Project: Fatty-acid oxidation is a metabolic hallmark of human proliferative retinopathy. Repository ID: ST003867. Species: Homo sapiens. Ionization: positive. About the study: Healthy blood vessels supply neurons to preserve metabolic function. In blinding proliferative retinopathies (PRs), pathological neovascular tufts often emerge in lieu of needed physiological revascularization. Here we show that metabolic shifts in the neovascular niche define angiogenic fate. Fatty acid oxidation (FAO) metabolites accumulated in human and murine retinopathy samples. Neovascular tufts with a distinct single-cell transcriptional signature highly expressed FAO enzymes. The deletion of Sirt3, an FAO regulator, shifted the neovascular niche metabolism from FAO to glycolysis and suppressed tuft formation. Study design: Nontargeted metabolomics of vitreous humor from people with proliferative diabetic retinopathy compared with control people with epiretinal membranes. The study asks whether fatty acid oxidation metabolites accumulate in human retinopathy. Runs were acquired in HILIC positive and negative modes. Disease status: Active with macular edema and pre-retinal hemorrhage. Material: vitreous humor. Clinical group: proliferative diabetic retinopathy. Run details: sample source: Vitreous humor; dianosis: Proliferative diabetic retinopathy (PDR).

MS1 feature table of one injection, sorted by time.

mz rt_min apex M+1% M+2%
214.084 12.38 1.3e5 - -
217.107 12.41 6.9e5 - -
214.085 12.44 1.3e5 - -
77.039 12.48 6.0e4 - -
118.065 12.49 6.6e5 - -
214.084 12.52 1.3e5 - -
217.107 12.58 7.1e5 - -
141.959 12.59 1.0e6 - -
84.960 12.65 3.8e5 - -
214.085 12.66 1.4e5 - -
173.081 12.77 1.0e5 - -
114.091 12.78 7.3e5 - -
217.107 12.81 8.2e5 - -
149.023 12.81 7.3e5 - -
214.084 12.81 1.2e5 - -
141.959 12.89 1.2e6 - -
114.091 12.93 6.7e5 - -
141.000 12.93 1.1e6 - -
217.107 12.93 7.4e5 - -
214.084 13.00 1.3e5 - -
195.102 13.03 1.9e5 - -
214.084 13.09 1.2e5 - -
141.000 13.10 1.1e6 - -
84.960 13.10 3.8e5 - -
173.081 13.14 1.2e5 - -
173.081 13.20 9.9e4 - -
141.000 13.21 1.2e6 - -
214.084 13.21 1.3e5 - -
171.076 13.21 7.3e4 - -
141.000 13.34 1.0e6 - -
173.081 13.34 1.0e5 - -
214.085 13.38 1.2e5 - -
141.000 13.45 1.0e6 - -
149.023 13.46 7.4e5 - -
173.081 13.46 1.0e5 - -
214.084 13.47 1.4e5 - -
77.039 13.49 6.4e4 - -
141.000 13.54 1.1e6 - -
217.107 13.54 7.9e5 - -
77.039 13.54 6.5e4 - -
